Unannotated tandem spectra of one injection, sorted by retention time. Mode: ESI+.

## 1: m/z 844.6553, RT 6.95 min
strong (>30%): 786.603
medium (5-30%): 184.074 836.619 844.656

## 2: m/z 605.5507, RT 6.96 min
strong (>30%): 195.035 605.548
medium (5-30%): 237.084 329.009 371.055
weak (<5%): 217.016 267.266 268.949 310.998 353.046 411.034

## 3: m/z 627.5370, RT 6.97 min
strong (>30%): 605.550 627.536
medium (5-30%): 195.036 341.306 371.053

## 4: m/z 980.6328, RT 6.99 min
strong (>30%): 786.603 848.620 980.634
medium (5-30%): 184.073
weak (<5%): 824.619

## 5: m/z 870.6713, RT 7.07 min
strong (>30%): 812.617
medium (5-30%): 184.073 813.620 870.670

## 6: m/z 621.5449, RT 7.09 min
strong (>30%): 264.268 610.587
medium (5-30%): 282.278 534.524 621.543
weak (<5%): 252.272

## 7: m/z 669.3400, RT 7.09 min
strong (>30%): 264.269 610.590 621.543
medium (5-30%): 282.281 509.179 534.521 669.344
weak (<5%): 252.272 610.418

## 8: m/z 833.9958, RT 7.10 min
strong (>30%): 184.073 812.618

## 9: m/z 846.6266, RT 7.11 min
strong (>30%): 184.073 836.617 846.626

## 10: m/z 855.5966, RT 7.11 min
strong (>30%): 836.615 846.625
medium (5-30%): 184.072 663.532 787.527 788.603

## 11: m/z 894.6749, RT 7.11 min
strong (>30%): 836.617
medium (5-30%): 184.072 846.620 894.672

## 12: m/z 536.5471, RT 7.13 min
strong (>30%): 264.269 265.272 266.275 516.514
medium (5-30%): 253.271 254.275 282.280 283.281 284.286 518.520

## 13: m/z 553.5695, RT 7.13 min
strong (>30%): 264.269 265.272 535.528
medium (5-30%): 283.282 517.516 536.533
weak (<5%): 282.280

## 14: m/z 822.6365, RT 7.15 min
strong (>30%): 762.603 822.631
medium (5-30%): 184.073 764.609 820.632
weak (<5%): 639.533 763.527 763.606 794.604

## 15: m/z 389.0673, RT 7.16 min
strong (>30%): 195.036
medium (5-30%): 116.968 371.056

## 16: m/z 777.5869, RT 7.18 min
strong (>30%): 760.588 772.623
medium (5-30%): 184.074 385.274 386.278 392.293 393.296 636.540

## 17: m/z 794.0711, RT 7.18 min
strong (>30%): 184.073 785.593 785.649
medium (5-30%): 580.542 602.523 653.551 726.515 784.584

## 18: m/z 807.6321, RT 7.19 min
strong (>30%): 785.588 785.653 807.634
medium (5-30%): 184.073 580.532 602.519 653.550 726.513 748.560 784.582 793.623 794.581
weak (<5%): 579.536

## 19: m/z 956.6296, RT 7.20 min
strong (>30%): 762.604 956.633
medium (5-30%): 184.073 824.623

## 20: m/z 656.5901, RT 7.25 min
strong (>30%): 337.274 599.498 617.510 634.541
medium (5-30%): 341.306 621.544 656.582
weak (<5%): 263.240 339.293

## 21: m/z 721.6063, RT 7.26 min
strong (>30%): 580.537
medium (5-30%): 579.535

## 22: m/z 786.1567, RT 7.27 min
strong (>30%): 184.074 637.556 778.577
medium (5-30%): 361.275 387.291 752.558
weak (<5%): 579.536

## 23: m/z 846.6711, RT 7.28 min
strong (>30%): 788.617
medium (5-30%): 184.074 811.668 846.668

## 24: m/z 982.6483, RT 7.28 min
strong (>30%): 788.617
medium (5-30%): 184.074 846.660 982.646

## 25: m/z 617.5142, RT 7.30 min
strong (>30%): 579.534 608.326 617.515
medium (5-30%): 558.169 599.505 611.541
weak (<5%): 281.118 607.330

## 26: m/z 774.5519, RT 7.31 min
strong (>30%): 184.073 608.325 617.181 617.515
medium (5-30%): 185.076 558.166 579.534 599.503 611.543 731.500
weak (<5%): 499.153 633.561

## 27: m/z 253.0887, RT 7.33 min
strong (>30%): 59.064 116.968 195.036
weak (<5%): 253.089

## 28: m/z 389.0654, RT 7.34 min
strong (>30%): 195.037
medium (5-30%): 116.969 371.055 389.065

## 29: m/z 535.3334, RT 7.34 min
strong (>30%): 195.036
medium (5-30%): 371.055 389.066 535.334

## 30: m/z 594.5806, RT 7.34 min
strong (>30%): 195.036 371.057 535.337
medium (5-30%): 264.268 265.272 310.999 535.300 535.422 535.523 558.564 576.572
weak (<5%): 235.054 389.066 594.577

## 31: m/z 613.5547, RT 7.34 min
strong (>30%): 195.037 264.267 371.054 535.333 576.571 613.555
medium (5-30%): 535.534
weak (<5%): 57.038 57.073 85.104 236.223 282.270 329.008 347.173 389.069 558.567 594.566 594.588

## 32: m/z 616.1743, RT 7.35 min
strong (>30%): 613.554 616.177
medium (5-30%): 195.036 371.058 535.332 557.166 576.573
weak (<5%): 264.271 282.277 498.156 535.528 594.601

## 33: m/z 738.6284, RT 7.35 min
strong (>30%): 616.175 738.624
medium (5-30%): 264.270 535.332 557.162 558.560 576.575 613.556

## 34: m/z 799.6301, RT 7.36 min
strong (>30%): 184.073 615.565 738.625 756.579
medium (5-30%): 264.269 558.563 576.570 613.556 754.573 788.619

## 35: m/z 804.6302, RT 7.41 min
strong (>30%): 776.617 804.630
medium (5-30%): 184.073
weak (<5%): 361.275 444.325 621.482 663.569 745.478

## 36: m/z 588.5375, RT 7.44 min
strong (>30%): 264.270 548.538 588.531
medium (5-30%): 217.017 252.270 282.280 432.258 446.026 530.525 548.343 548.411 548.613

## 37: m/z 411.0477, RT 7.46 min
strong (>30%): 217.018
medium (5-30%): 195.036 411.047

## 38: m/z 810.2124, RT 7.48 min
strong (>30%): 616.177 802.633 810.206
medium (5-30%): 184.073 627.529 751.524

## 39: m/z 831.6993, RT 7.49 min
strong (>30%): 184.073 616.176 810.207 810.601
medium (5-30%): 465.348 627.536 751.527
weak (<5%): 772.505 829.014

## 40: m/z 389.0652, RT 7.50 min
strong (>30%): 195.036
medium (5-30%): 116.969 371.055 389.065

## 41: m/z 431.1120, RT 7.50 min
strong (>30%): 195.036 237.083
medium (5-30%): 371.055

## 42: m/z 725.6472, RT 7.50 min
strong (>30%): 195.036 237.083
medium (5-30%): 371.056 431.114 725.637

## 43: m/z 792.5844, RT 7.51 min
strong (>30%): 387.291 778.579
medium (5-30%): 184.074 392.295 637.558 651.571

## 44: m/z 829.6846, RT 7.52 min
strong (>30%): 814.635 829.679
medium (5-30%): 184.074 603.030
weak (<5%): 618.006

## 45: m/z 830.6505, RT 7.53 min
strong (>30%): 830.652
medium (5-30%): 814.632
weak (<5%): 184.074 441.986 470.339 618.007 647.501 771.493 772.621 812.033 828.012

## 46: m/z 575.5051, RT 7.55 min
strong (>30%): 371.055 575.504
medium (5-30%): 195.036 329.008
weak (<5%): 268.951 310.998 565.084

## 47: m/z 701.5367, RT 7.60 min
strong (>30%): 439.203 495.267 551.328 607.390 663.453
medium (5-30%): 383.141 701.530
weak (<5%): 59.063 327.081

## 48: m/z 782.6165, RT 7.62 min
strong (>30%): 184.074 389.306 641.585 780.591
medium (5-30%): 390.310 391.313 392.293 393.297 394.299 599.502 639.572 723.494
weak (<5%): 780.104

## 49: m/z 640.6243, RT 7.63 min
strong (>30%): 337.275 339.290 601.519
medium (5-30%): 619.530 622.609 636.556 640.620

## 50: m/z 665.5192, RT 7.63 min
strong (>30%): 337.274 339.289 601.517
medium (5-30%): 497.271 553.337 604.600 605.538 609.398 619.534 622.617 636.554 640.567 640.622
weak (<5%): 282.282 496.270 608.390

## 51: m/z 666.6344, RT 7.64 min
strong (>30%): 339.291 601.516 640.621 648.632 666.637
medium (5-30%): 282.277 337.274 496.268 497.269 552.329 553.335 609.393 619.531 622.603 622.622 630.620 636.560 640.573

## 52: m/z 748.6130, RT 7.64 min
strong (>30%): 748.621
medium (5-30%): 184.074 663.455 665.465 665.506 666.470 666.641
weak (<5%): 339.290 495.264 497.269 551.330 601.520 607.389 622.617 640.623 648.628 666.514 680.497

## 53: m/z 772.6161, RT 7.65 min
strong (>30%): 748.621 772.615
medium (5-30%): 184.073 663.450
weak (<5%): 666.638

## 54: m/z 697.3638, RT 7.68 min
strong (>30%): 601.520 617.180 641.510 697.364
medium (5-30%): 579.539 616.186 641.588 641.625 677.558 677.592

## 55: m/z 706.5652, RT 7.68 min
strong (>30%): 565.557 601.522 617.181 641.512 697.366
medium (5-30%): 311.294 323.329 579.539 582.549 641.580 677.583 697.572 697.639 697.666
weak (<5%): 580.526 677.222 695.155

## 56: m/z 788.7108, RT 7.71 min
strong (>30%): 184.074
medium (5-30%): 185.076
weak (<5%): 786.166

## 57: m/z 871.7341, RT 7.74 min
strong (>30%): 813.687 866.666
medium (5-30%): 184.073 812.568 848.653 871.735
weak (<5%): 808.606

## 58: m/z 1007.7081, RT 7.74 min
strong (>30%): 813.686
medium (5-30%): 184.073 812.565 866.663 871.639 1007.712
weak (<5%): 871.746

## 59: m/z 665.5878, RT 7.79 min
strong (>30%): 665.585
medium (5-30%): 647.576 647.629
weak (<5%): 57.074

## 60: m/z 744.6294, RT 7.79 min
strong (>30%): 744.624
medium (5-30%): 184.073 665.466 665.587
weak (<5%): 376.221 603.530 647.607 647.641 648.553 742.244

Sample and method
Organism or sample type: Mus musculus
This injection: material: plasma; treatment: control diet (maternal); time: 10.4 months of age; method: QTOF positive mode
Dataset: Metabolomics Workbench ST000779 - GNPS - Lipidomics pilot project for mice exposure to bisphenol A and high fat diets
